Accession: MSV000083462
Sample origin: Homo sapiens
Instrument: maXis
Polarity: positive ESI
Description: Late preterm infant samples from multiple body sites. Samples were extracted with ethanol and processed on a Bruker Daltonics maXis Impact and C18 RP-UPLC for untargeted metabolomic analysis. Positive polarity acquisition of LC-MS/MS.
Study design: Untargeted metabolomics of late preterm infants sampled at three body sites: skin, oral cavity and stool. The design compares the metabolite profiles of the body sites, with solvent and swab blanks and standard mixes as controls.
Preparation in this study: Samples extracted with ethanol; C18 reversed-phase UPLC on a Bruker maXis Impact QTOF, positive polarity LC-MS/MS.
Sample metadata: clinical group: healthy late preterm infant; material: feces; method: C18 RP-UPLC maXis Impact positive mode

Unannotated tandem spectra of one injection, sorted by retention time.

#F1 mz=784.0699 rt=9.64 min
strong (>30%): 115.0764 117.0925 157.1050 157.1239 175.1349 233.1764 389.2571 447.2947 505.3396 563.3817 621.4244 679.4686 737.5100
medium (5-30%): 186.1277 313.2036 448.3027 506.3431 564.3795

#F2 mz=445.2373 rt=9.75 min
strong (>30%): 443.3380 445.2369
medium (5-30%): 179.0706 259.0384 315.0967 333.1103 371.1624 389.1758

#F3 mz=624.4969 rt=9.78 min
strong (>30%): 622.0345
medium (5-30%): 540.0112
weak (<5%): 331.9583 393.9751 413.9796 415.9747 455.9908 475.9968 477.9937 541.0122 558.0227

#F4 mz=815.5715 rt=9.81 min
strong (>30%): 815.5687
medium (5-30%): 117.0919 389.2549 447.2966 505.3362 563.3801
weak (<5%): 157.1050 157.1230 175.1346 186.1267 215.1469 233.1778 506.3411 621.4293 679.4687 680.4725 737.4995 795.5522

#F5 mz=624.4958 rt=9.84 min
strong (>30%): 622.0339
medium (5-30%): 540.0106
weak (<5%): 331.9564 393.9740 413.9785 415.9754 455.9910 475.9995 477.9935 541.0093 558.0216

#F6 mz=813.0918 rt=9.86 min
strong (>30%): 99.0824 117.0913 157.1081 175.1347 186.1256 233.1775 313.2025 389.2551 447.2979 505.3422 563.3823 621.4241 679.4669 737.5064 795.5458
medium (5-30%): 291.2148 387.2439 680.4746

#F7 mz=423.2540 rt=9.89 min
strong (>30%): 152.9962 162.9819 180.9918
medium (5-30%): 134.9863 146.9870 181.9950 199.0030 421.2321

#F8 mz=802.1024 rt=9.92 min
strong (>30%): 117.0927 175.1345 389.2597 447.2978 505.3404 800.5463
medium (5-30%): 87.0459 115.0764 157.1057 157.1213 233.1763 331.2088 448.2994 563.3774 621.4210 679.4702 737.5099 795.5548

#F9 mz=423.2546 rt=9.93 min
strong (>30%): 152.9954 162.9806 180.9916
medium (5-30%): 134.9845 153.9995 199.0054 421.2331

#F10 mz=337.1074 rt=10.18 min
strong (>30%): 337.1090
medium (5-30%): 128.1074 135.1179 335.1843

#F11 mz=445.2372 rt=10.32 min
strong (>30%): 443.3373
medium (5-30%): 179.0709 259.0352 315.0998 389.1723 445.2362
weak (<5%): 333.1101

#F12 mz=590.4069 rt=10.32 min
strong (>30%): 590.4059
medium (5-30%): 174.0733 175.0743 175.1362 203.0918 232.1159 313.2049 389.2595 447.2966 448.3015 505.3391
weak (<5%): 157.1062 209.0340 262.1316 563.3769

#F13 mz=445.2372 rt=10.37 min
strong (>30%): 443.3362
medium (5-30%): 179.0707 259.0357 315.0966 389.1728 445.2346
weak (<5%): 177.0339 371.1558

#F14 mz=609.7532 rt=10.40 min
strong (>30%): 609.7537
medium (5-30%): 155.0803 157.1203 204.0914 249.0668 389.2543 447.2990 505.3416 525.3614 563.3786
weak (<5%): 232.1171 365.1595

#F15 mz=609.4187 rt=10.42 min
strong (>30%): 609.4175
medium (5-30%): 203.0944 389.2525 438.2900 447.2998 563.3834
weak (<5%): 117.0934 155.0800 174.0756 186.1265 232.1152 249.0663 313.2000 331.2068 409.2653 467.3119 496.3312 505.3346

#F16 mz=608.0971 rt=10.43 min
strong (>30%): 115.0787 117.0910 155.0796 174.0770 175.0708 175.1356 186.1268 203.0935 232.1194 233.1119 251.0616 261.1337 380.7543 389.2512 447.3015 467.8125 505.3378 563.3790

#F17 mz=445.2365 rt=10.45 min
strong (>30%): 443.3393
medium (5-30%): 179.0712 259.0382 333.1092 389.1748 445.2386
weak (<5%): 315.1051

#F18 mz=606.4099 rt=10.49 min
strong (>30%): 117.0913 155.0805 174.0753 203.0957 232.1163 261.1386 262.1326 313.2036 371.2448 389.2565 409.7723 438.2842 447.2976 505.3399 539.2804 563.3829
medium (5-30%): 175.0715 496.3297

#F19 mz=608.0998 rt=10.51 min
strong (>30%): 117.0909 155.0790 156.0776 157.1234 174.0754 175.0731 175.1350 203.0938 232.1171 261.1335 307.1075 313.2002 389.2560 438.2946 447.2986 505.3343 525.3508 539.2806

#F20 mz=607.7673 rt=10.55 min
strong (>30%): 117.0925 174.0732 203.0975 232.1161 313.1971 380.2480 389.2531 409.2724 447.2989 505.3402 563.3871
medium (5-30%): 155.0792 307.1036 331.2106 438.2831 467.8098 496.3372 597.3181

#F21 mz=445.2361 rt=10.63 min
strong (>30%): 443.3371
medium (5-30%): 179.0705 315.0952 389.1750 445.2371
weak (<5%): 259.0369 287.1070 333.1244

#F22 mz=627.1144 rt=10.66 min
strong (>30%): 203.0929 380.2505 389.2522 447.2986 505.3380 621.4215 624.0374
medium (5-30%): 117.0924 157.1079 174.0741 186.1272 313.2060 371.2419 438.2977 467.3111 467.8165 563.3834 564.3841

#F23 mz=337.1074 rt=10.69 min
strong (>30%): 337.1079
medium (5-30%): 335.1875

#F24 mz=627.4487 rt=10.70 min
strong (>30%): 117.0918 174.0722 175.1344 380.2520 389.2526 409.2710 438.2912 438.7970 447.2962 467.3139 496.3262 505.3396 563.3822 621.4210 624.0350
medium (5-30%): 157.1034 232.1125 554.3798

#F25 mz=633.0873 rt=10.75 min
strong (>30%): 629.4335 629.7689 630.1093
medium (5-30%): 174.0728 175.0709 203.0936 209.0337 232.1156 247.0493 249.0651 307.1068 423.1848 505.3335 539.2758 563.3784 621.4184 622.4214 629.1011

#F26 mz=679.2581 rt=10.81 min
strong (>30%): 337.1072 365.1379
medium (5-30%): 338.1112 366.1400
weak (<5%): 339.1133 367.1389

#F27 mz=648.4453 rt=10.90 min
strong (>30%): 337.1071 648.4465
medium (5-30%): 117.0914 380.2529 389.2522 409.2678 438.2913 447.2971 467.3113 496.3334 505.3424 563.3812 621.4248
weak (<5%): 175.1355 331.2109 371.2430 409.7731 467.8186

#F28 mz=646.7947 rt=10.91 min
strong (>30%): 117.0923 175.1344 337.1060 389.2542 409.2710 438.2922 438.7950 447.2957 467.3087 505.3385 563.3784 621.4212
medium (5-30%): 99.0803 186.1273 313.2010 371.2432 380.2498 496.3335

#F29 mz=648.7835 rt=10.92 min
strong (>30%): 337.1073 648.7827
medium (5-30%): 117.0917 331.2149 338.1133 380.2501 389.2531 409.2700 409.7685 438.2925 438.7921 447.2944 467.3099 496.3326 496.8342 505.3376 563.3780 621.4199

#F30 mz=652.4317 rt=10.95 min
strong (>30%): 337.1064 648.7798 649.1172
medium (5-30%): 117.0924 174.0737 203.0948 232.1148 249.0633 307.1025 338.1124 365.1480 423.1935 481.2349 505.3376 539.2698 648.4462 649.4519
weak (<5%): 649.7861
